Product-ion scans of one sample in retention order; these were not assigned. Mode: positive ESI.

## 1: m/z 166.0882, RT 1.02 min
91.0587 43
92.0623 7
102.0499 18
103.0114 5
103.0584 100
104.0628 35
105.0593 5
118.0643 5
120.0848 28
122.0923 4

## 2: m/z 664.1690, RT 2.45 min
145.0635 3
155.0828 3
159.0609 3
177.0349 16
184.0963 9
214.1176 3
231.0452 8
254.0664 4
259.1111 10
261.1241 8
288.0612 8
293.0979 37
294.1024 6
306.0802 4
325.0970 6
335.0809 7
357.0896 8
359.1062 5
419.1106 3
437.1504 100
438.1512 15
439.1462 12
454.1406 3
491.1740 5
492.1626 3
503.1677 4
535.1258 12
536.1349 3
548.1817 12
549.1770 4
566.1933 79
567.1940 19
568.1954 12
589.1357 6
622.0095 4
664.1711 16

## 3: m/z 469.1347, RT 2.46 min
76.0292 2
106.0685 2
116.0183 6
116.0567 3
124.0264 2
129.0707 2
130.0307 2
130.0572 3
134.0631 40
135.0016 1
135.0667 3
141.0558 2
144.0131 3
146.0613 2
161.0417 3
162.0215 14
162.0568 100
163.0602 8
170.0286 4
179.0475 7
187.0422 3
188.0358 2
189.0517 2
195.0669 2
219.0572 3
220.0340 2
230.0346 3
233.0589 19
234.0676 3
235.0591 1
245.0569 3
371.0425 2
411.2484 2

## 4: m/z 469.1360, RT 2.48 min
84.0502 2
106.0693 4
116.0205 6
116.0535 1
129.0667 2
130.0509 3
134.0623 38
135.0668 2
142.0353 4
144.0171 5
145.0659 1
146.0599 4
162.0240 12
162.0570 100
163.0596 15
164.0189 1
170.0286 5
179.0500 9
181.0397 1
187.0516 5
188.0377 2
189.0507 1
199.0779 1
215.0492 2
220.0432 1
233.0589 17
234.0585 1
235.0584 1
291.0755 1
308.0836 1
394.1079 2

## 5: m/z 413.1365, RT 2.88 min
107.0570 16
121.0781 6
133.0674 6
135.0808 6
136.0647 100
137.0682 17
162.0437 44
178.0501 6
193.1003 6
243.1170 7
281.0974 6
282.1218 6
287.9350 11
304.9665 6
339.2257 9
404.1671 7

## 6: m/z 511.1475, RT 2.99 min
81.0754 4
99.0595 7
108.0495 4
126.0583 4
130.0535 55
136.0392 4
146.0610 12
153.0672 14
154.0557 10
162.0573 4
171.0802 6
172.0631 14
176.0231 5
177.0286 4
178.0327 88
179.0411 12
180.0286 5
181.0599 15
194.0292 11
195.0409 4
199.0716 47
200.0752 4
219.0061 4
219.0587 100
220.0599 12
221.0493 6
223.0736 8
241.0820 17
243.0463 8
288.0632 5
298.1058 4
305.0502 5
306.0645 5
322.0858 5
376.0935 5
377.0921 4

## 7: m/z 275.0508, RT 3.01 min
84.0495 4
84.9664 3
108.0483 3
114.0603 4
116.0047 4
129.1045 4
136.0432 3
139.0186 3
140.0039 6
142.0525 5
145.0550 6
146.0617 14
157.0301 5
158.0157 9
160.0245 19
175.0399 7
176.0248 10
178.0336 100
179.0356 10
180.0342 4
190.0348 3
205.0269 4
211.0380 4
215.9773 11
219.0244 4
223.0401 6
229.0487 4
233.9903 11
238.0407 4
241.0482 9
251.9996 28
253.0023 6
259.0565 5
267.0260 4
270.0091 52
271.0120 5

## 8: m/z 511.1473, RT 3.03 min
84.0532 8
99.0593 6
103.0592 6
130.0525 31
136.0649 9
146.0658 19
148.0271 6
153.0649 11
176.0533 5
177.0305 10
178.0333 100
179.0383 7
180.0343 6
181.0620 14
195.0748 8
199.0706 32
200.0638 6
200.1305 6
203.0774 6
219.0587 99
220.0529 11
221.0520 7
223.0716 8
224.0703 6
230.0199 9
241.0826 26
254.0250 6
280.0006 6
285.0636 13
288.0667 7
305.0560 12
322.0872 6
323.0819 5
327.9900 8
376.0897 7
390.1154 8

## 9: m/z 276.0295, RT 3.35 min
84.0852 3
86.9779 3
99.0976 3
101.9713 5
120.0474 20
120.0807 3
129.1063 3
130.0380 6
141.9970 7
143.9592 6
146.0271 5
148.0412 100
149.0414 6
156.0936 3
184.0060 5
186.0237 4
187.9483 4
199.0309 3
200.0023 7
201.0384 3
202.0188 4
203.9782 4
216.9911 4
217.0319 5
219.9840 3
229.0074 4
238.9883 5
240.0361 5
241.0019 4
250.9829 5
255.0119 3
255.0388 3
257.0064 15
258.0038 9
259.0060 7
270.0367 4

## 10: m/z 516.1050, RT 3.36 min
130.0517 13
148.0432 8
149.0496 6
162.0231 15
172.0610 15
173.0652 10
179.0491 27
187.0710 5
189.0339 57
190.0348 6
194.0439 9
229.0686 5
245.0539 6
247.0759 39
249.0580 8
275.0244 5
275.0692 100
276.0695 19
277.0714 16
282.0891 6
297.0526 7
304.0735 34
308.1015 7
332.0871 10
338.0913 5
350.0992 16
378.1103 7
380.0908 6
388.0476 6
422.1057 10
423.0959 5
429.0832 5
431.1357 5
441.1442 5
453.1421 6
475.1216 56

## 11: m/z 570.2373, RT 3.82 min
86.1005 5
129.1022 3
130.0909 4
136.0792 3
137.0600 9
145.0518 3
148.0084 28
159.1186 4
169.0956 5
179.0498 5
190.1704 3
197.1263 3
199.0811 3
213.0915 4
219.1328 3
239.1593 4
255.1384 3
314.1364 4
335.2396 5
347.2441 3
351.1789 3
393.2357 7
411.2703 4
429.2682 7
482.2198 6
482.2535 4
500.2479 4
501.2340 3
518.2552 10
534.2021 4
536.2605 5
550.1754 4
552.2413 10
553.2413 4
554.2759 11
570.2429 100

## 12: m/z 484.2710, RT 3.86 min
97.0692 32
109.0680 22
113.0289 10
121.1030 7
126.0250 30
133.1085 8
135.1182 13
143.0915 10
145.1051 11
147.1148 13
157.1040 10
159.1119 11
161.1351 16
173.1309 17
185.1311 8
187.1501 12
199.1104 8
199.1470 8
215.1444 23
216.1494 10
217.1625 8
223.1520 8
227.1428 8
251.1806 11
269.1889 23
281.2251 17
282.2284 9
287.1987 28
288.1967 8
295.2389 8
299.2364 11
305.2094 100
306.2162 36
307.2183 7
323.2332 23
341.2407 8

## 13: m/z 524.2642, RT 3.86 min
95.0152 2
101.1132 3
103.0507 3
128.0200 4
129.1019 4
136.0788 3
148.0056 100
157.8544 2
159.1171 4
197.1330 2
203.1790 3
204.1618 3
215.1369 2
222.1577 2
223.1180 3
229.0961 3
253.0811 2
254.1996 3
271.0907 3
282.2343 3
295.0930 2
300.2332 3
324.2312 3
356.1047 3
362.2365 3
381.2374 8
382.2291 2
399.2472 17
400.2637 3
432.2506 2
450.2545 5
467.2686 3
488.2404 6
489.2517 2
506.2556 16
507.2522 9

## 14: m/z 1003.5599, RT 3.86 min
126.0258 10
128.0710 3
185.0736 2
305.2144 12
315.1346 3
323.2375 3
342.2523 3
436.2422 3
448.1595 2
448.2538 12
449.2563 7
462.2550 8
463.2778 3
466.2602 100
467.2635 29
468.2649 11
480.2853 5
481.2402 12
482.2488 6
484.2696 45
485.2773 12
486.2751 5
489.3087 3
498.2936 4
499.2821 2
502.2825 25
503.2186 5
511.1736 2
524.1865 2
524.2671 16
542.2123 2
545.1773 3
579.7819 3
986.5345 2
1003.5740 5

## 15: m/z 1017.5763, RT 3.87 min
126.0311 2
145.1024 1
299.2385 1
305.2053 2
319.2328 2
337.2500 8
338.2577 2
420.2210 2
444.2619 2
462.2639 100
463.2684 24
464.2613 5
466.2607 11
467.2659 3
480.2762 83
481.2831 20
482.2714 5
484.2688 5
485.2719 2
486.2762 2
496.2674 3
498.2856 22
499.2907 8
500.2873 5
502.2807 7
503.2902 3
514.2832 2
516.2952 69
517.3010 17
518.2986 5
519.2887 2
524.2672 3
538.2781 7
539.2945 2
1003.5541 2
1017.5862 2

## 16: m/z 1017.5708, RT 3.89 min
122.0323 6
196.0315 5
294.1437 5
320.2485 7
322.1805 5
337.2545 7
338.2563 6
459.2007 5
460.2394 7
462.2656 100
463.2690 40
464.2704 7
466.2560 13
467.2560 7
470.2128 5
478.2608 6
479.2676 6
480.2768 98
481.2747 26
482.2905 12
484.2556 6
496.2732 20
498.2865 19
499.2846 6
501.2658 7
514.2863 13
515.2804 13
516.2921 73
517.2492 5
517.2939 20
518.2989 11
525.2588 6
538.2769 23
539.2823 10
832.3392 6
1017.5604 6

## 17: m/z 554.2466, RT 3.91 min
96.0964 5
109.1036 6
126.0231 8
128.0246 6
148.0083 42
149.9997 7
175.1475 10
191.1494 7
200.8289 5
272.0156 6
285.1234 5
310.1643 5
335.2359 5
337.2537 10
338.2589 11
355.2656 6
393.2411 6
427.2493 5
429.2585 8
440.2839 5
462.2751 6
500.2327 7
502.2078 6
516.1879 12
517.1735 5
518.1885 6
518.2276 14
519.2280 6
520.2291 7
534.2104 12
535.2069 7
536.2369 31
537.2300 10
538.2424 7
550.1780 5
554.2449 100

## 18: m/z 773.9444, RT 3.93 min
126.0239 2
337.2517 3
355.2613 2
462.2646 29
463.2691 8
464.2674 2
478.2590 1
480.2748 100
481.2791 29
482.2774 9
483.2786 2
494.2538 2
498.2851 19
499.2880 5
500.2886 2
514.2786 1
516.2963 24
517.3012 6
518.3004 2

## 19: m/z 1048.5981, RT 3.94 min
337.2530 2
355.2682 3
460.2488 9
461.2535 2
462.2654 21
463.2673 10
464.2603 3
478.2622 12
479.2622 5
480.2756 100
481.2782 29
482.2810 11
483.2800 2
494.2566 7
495.2578 4
496.2715 17
497.2769 8
498.2841 24
499.2882 5
500.2819 2
512.2620 7
513.2676 3
514.2814 19
515.2808 6
516.2960 37
517.2994 12
518.3066 3
530.2830 3
532.2964 9
533.2936 3
538.2787 13
539.2891 3
540.2781 3
1031.5920 8
1032.6025 5
1033.5851 3

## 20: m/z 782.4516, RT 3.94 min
126.0249 2
337.2484 2
355.2538 2
460.2511 2
462.2626 27
463.2650 7
464.2649 3
478.2574 3
479.2651 2
480.2731 100
481.2771 31
482.2736 9
483.2681 1
494.2485 3
495.2661 1
496.2734 7
497.2683 1
498.2834 22
499.2892 5
500.2950 2
502.2636 1
512.2637 2
514.2841 4
515.2706 2
516.2935 41
517.2948 12
518.2953 3
520.2726 1
532.3000 2
533.3212 4
534.3207 1
538.2753 20
539.2776 6
540.2789 2

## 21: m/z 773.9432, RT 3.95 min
126.0245 2
337.2503 2
355.2614 3
462.2650 23
463.2680 6
464.2667 2
480.2753 100
481.2790 28
482.2771 8
483.2784 2
494.2554 1
498.2861 16
499.2895 5
500.2865 1
516.2963 19
517.2996 5
518.2996 2

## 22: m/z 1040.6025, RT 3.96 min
462.2600 7
463.2740 4
478.2625 2
480.2757 100
481.2767 30
482.2812 9
483.2806 4
484.2772 2
496.2789 4
498.2866 15
499.2874 5
500.2793 3
501.2865 3
512.2645 6
514.2821 8
515.2819 2
516.2970 69
517.2247 2
517.3021 14
518.2972 6
519.3260 2
532.3025 3
533.3256 12
534.3270 5
538.2786 17
539.2859 5
1014.6301 3
1029.5869 3
1030.5881 2
1031.4430 2
1031.5906 77
1032.5934 49
1033.6012 23
1034.5964 7
1035.5819 3
1036.5884 2

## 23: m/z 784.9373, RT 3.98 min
126.0267 2
337.2470 3
338.2522 1
343.1776 1
355.2586 2
450.2666 2
462.2660 19
463.2719 6
464.2651 2
478.2508 1
479.2780 1
480.2768 100
481.2794 31
482.2763 12
483.2769 3
496.2668 2
498.2842 17
499.2913 9
500.2937 3
502.2610 2
503.2621 1
514.2766 1
515.2848 1
516.2995 25
517.2982 6
518.3086 2
520.2708 2
521.2693 1
533.3198 5
534.3161 1
538.2810 33
539.2877 9
540.2809 4

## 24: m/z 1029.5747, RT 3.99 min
462.2638 6
463.2664 2
480.2755 100
481.2784 24
482.2756 6
498.2866 21
499.2891 6
500.2886 1
514.2785 1
516.2960 42
517.3000 10
518.2971 2
1013.5820 2
1014.5854 1

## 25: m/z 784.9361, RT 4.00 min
126.0247 5
337.2538 2
355.2630 2
450.2708 2
462.2669 14
463.2692 6
464.2501 1
478.2625 1
480.2766 100
481.2779 25
482.2778 8
483.2726 1
496.2688 2
498.2060 1
498.2858 22
499.2921 7
500.2954 2
502.2508 1
514.2797 1
516.2943 17
517.2966 6
518.2817 1
519.3005 1
520.2675 3
533.3243 5
534.3246 2
535.3255 1
538.2793 25
539.2835 8
540.2797 2

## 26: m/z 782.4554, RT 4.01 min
126.0273 2
337.2349 2
355.2604 2
460.2422 1
462.2630 16
463.2728 4
464.2722 2
478.2648 2
480.2766 100
481.2789 26
482.2728 7
483.2851 2
496.2698 3
498.2878 18
499.2931 7
500.2868 3
502.2530 2
514.2759 4
515.2803 1
516.2948 20
517.3038 6
518.3023 3
520.2664 2
533.3234 5
534.3361 1
538.2804 25
539.2845 6
540.2806 2

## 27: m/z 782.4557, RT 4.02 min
126.0206 2
208.0683 1
337.2493 2
355.2644 2
450.2719 1
460.2377 1
462.2653 19
463.2664 5
464.2755 1
478.2610 2
479.2785 1
480.2771 100
481.2780 31
482.2752 7
483.2846 1
496.2674 6
497.2848 2
498.1991 1
498.2898 26
499.2893 10
514.2806 9
515.2830 2
516.2937 22
517.3062 7
518.3074 2
520.2636 2
533.3242 10
534.3286 1
535.3224 1
536.2637 4
537.2614 1
538.2825 23
539.2791 6
540.2836 2

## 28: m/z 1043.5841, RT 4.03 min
462.2691 8
463.2575 5
478.2545 4
480.2738 100
481.2780 33
482.2836 12
496.2741 7
497.2886 3
498.2859 30
499.2859 8
500.2859 4
501.3033 2
514.2887 9
515.2875 6
516.2277 3
516.2960 39
517.3052 12
518.3149 8
519.3113 3
531.3152 4
532.2905 8
533.3270 7
534.3352 3
536.2622 8
537.2665 2
538.2813 37
539.2723 7
540.2756 3
1017.5981 3
1029.5800 7
1030.5969 5
1031.5922 64
1032.5957 57
1033.5781 27
1034.6036 11
1035.5873 4

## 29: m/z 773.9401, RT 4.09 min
126.0251 4
335.2357 4
336.2396 1
337.2520 2
353.2454 2
355.2621 2
460.2495 10
461.2546 3
462.2652 21
463.2691 6
464.2674 2
478.2602 23
479.2643 7
480.2756 100
481.2794 30
482.2775 9
483.2791 2
496.2708 65
497.2741 20
498.2841 25
499.2871 7
500.2846 2
514.2820 56
515.2855 17
516.2930 13
517.2983 4

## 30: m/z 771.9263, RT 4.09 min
126.0250 3
335.2352 3
336.2415 1
337.2495 2
353.2434 1
355.2612 2
460.2498 9
461.2522 3
462.2645 19
463.2691 6
464.2636 1
478.2601 24
479.2649 7
480.2756 100
481.2790 26
482.2773 7
483.2780 1
496.2703 71
497.2742 20
498.2841 25
499.2879 7
500.2881 2
514.2812 73
515.2839 20
516.2933 16
517.2964 4

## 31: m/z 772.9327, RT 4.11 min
126.0253 3
335.2364 5
336.2401 1
337.2501 2
353.2466 2
355.2619 2
356.2653 1
460.2501 11
461.2538 4
462.2639 21
463.2695 6
464.2662 2
478.2599 28
479.2623 9
480.2753 100
481.2787 28
482.2780 8
483.2778 2
496.2703 84
497.2739 26
498.2830 25
499.2877 7
500.2860 2
514.2812 79
515.2852 24
516.2911 16
517.2961 5
518.2918 1

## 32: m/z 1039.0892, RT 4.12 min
335.2379 2
460.2457 3
462.2566 4
478.2609 4
480.2769 47
481.2780 19
482.2815 6
483.2710 5
484.2742 2
496.2691 28
497.2720 9
498.2885 14
499.2890 5
500.2889 4
514.2817 100
515.2831 28
516.2952 26
517.2994 10
518.3034 4
531.3111 13
532.3077 10
533.3206 6
536.2653 26
537.2636 9
538.2796 8
539.2795 2
1011.5869 2
1027.5608 30
1028.5637 15
1029.5748 70
1030.5856 38
1031.5906 57
1032.5955 30
1033.5923 10
1034.5825 8
1035.6018 3

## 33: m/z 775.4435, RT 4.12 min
126.0247 3
335.2368 4
337.2488 3
353.2444 2
355.2615 3
460.2499 9
461.2518 3
462.2643 22
463.2690 6
464.2681 2
478.2602 23
479.2642 8
480.2752 100
481.2785 31
482.2773 10
483.2775 2
496.2705 65
497.2736 22
498.2829 28
499.2880 8
500.2852 2
514.2814 56
515.2847 21
516.2913 16
517.2938 4
518.2950 1

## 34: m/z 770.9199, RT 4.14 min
126.0263 3
335.2353 5
336.2375 1
337.2516 2
353.2465 3
355.2606 2
378.1746 1
460.2501 14
461.2552 4
462.2645 18
463.2719 5
464.2691 1
478.2610 31
479.2647 10
480.2757 100
481.2798 25
482.2775 5
496.2711 97
497.2748 26
498.2840 25
499.2858 6
500.2889 2
514.2817 89
515.2849 25
516.2917 15
517.2968 4

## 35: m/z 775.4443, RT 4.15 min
126.0260 3
335.2350 5
336.2376 1
337.2529 3
353.2448 1
355.2623 2
460.2491 9
461.2536 3
462.2654 22
463.2693 7
464.2665 2
478.2607 21
479.2650 6
480.2763 100
481.2801 29
482.2777 8
483.2815 2
496.2712 55
497.2744 19
498.2830 24
499.2876 7
500.2867 2
514.2822 49
515.2855 17
516.2934 14
517.2969 4
518.2966 2

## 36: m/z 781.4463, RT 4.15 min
126.0257 1
208.0649 1
335.2361 1
337.2448 1
353.2435 1
411.2513 2
451.2722 2
460.2516 12
461.2596 4
462.2666 17
463.2683 4
464.2581 1
478.2616 24
479.2643 5
480.2763 86
481.2796 26
482.2794 6
496.2707 78
497.2738 19
498.2845 27
499.2892 6
500.2832 2
514.2804 100
515.2865 30
516.2961 23
517.3000 7
518.3052 3
520.2667 2
531.3073 16
532.3105 6
533.3217 9
534.3107 2
536.2640 41
537.2660 14
538.2771 15
539.2850 4

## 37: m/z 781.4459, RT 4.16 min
126.0242 2
335.2382 2
337.2491 2
355.2639 2
411.2466 1
460.2530 7
461.2458 2
462.2662 16
463.2726 4
464.2632 2
478.2625 20
479.2644 8
480.2762 86
481.2774 28
482.2769 6
483.2848 2
496.2704 71
497.2780 16
498.2850 26
499.2877 7
500.2946 2
514.2817 100
515.2866 35
516.2195 1
516.2965 27
517.2955 5
518.2510 2
518.2767 2
531.3091 20
532.3103 5
533.3200 9
534.3224 2
536.2651 41
537.2683 8
538.2777 18
539.2794 3

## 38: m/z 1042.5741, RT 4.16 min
460.2455 4
462.2608 8
463.2670 6
478.2628 7
480.2762 78
481.2843 22
482.2801 7
496.2763 37
497.2777 9
498.2821 23
499.2906 8
514.1703 3
514.2815 100
515.2842 45
516.2335 4
516.2938 39
517.2960 14
518.2949 8
531.3091 30
532.2958 17
533.3232 10
534.3098 4
536.2660 41
537.2712 13
538.2787 19
539.2931 4
1011.5659 4
1027.5603 20
1028.5621 14
1029.5757 60
1030.5820 40
1031.5898 83
1032.5957 36
1033.5879 22
1034.5968 10
1035.6055 4

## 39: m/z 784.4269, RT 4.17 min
126.0238 4
335.2384 4
337.2493 2
355.2583 4
411.2572 3
460.2510 9
461.2500 2
462.2648 19
463.2665 9
464.2601 3
478.2585 22
479.2691 8
480.2763 100
481.2795 37
482.2782 13
483.2756 2
496.2711 64
497.2761 18
498.2849 35
499.2839 9
500.2876 3
514.2810 75
515.2836 25
516.2956 31
517.2970 7
518.3080 4
520.2720 2
531.3103 10
532.3011 5
533.3258 10
534.3240 3
536.2627 57
537.2677 19
538.2797 38
539.2839 8
540.2830 5

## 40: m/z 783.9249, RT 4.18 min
126.0246 5
335.2313 4
337.2446 2
355.2617 2
411.2448 2
460.2491 9
461.2518 3
462.2654 20
463.2689 8
464.2682 2
478.2585 20
479.2590 5
480.2752 100
481.2802 33
482.2738 12
483.2728 3
496.2714 61
497.2741 22
498.2831 31
499.2912 10
500.2890 3
514.2811 71
515.2831 24
516.2916 27
517.2956 7
518.3047 2
520.2733 2
531.3079 10
532.3076 4
533.3237 5
534.3176 2
536.2628 54
537.2669 13
538.2769 28
539.2802 10
540.2827 2

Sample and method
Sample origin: Mus musculus
Acquired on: maXis 4G
Run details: extract: methanol-water (7:3); material: gallbladder; treatment: PLT bile acid gavage
Data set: Bile acids gavage experiment
Tags: bile acids, mice
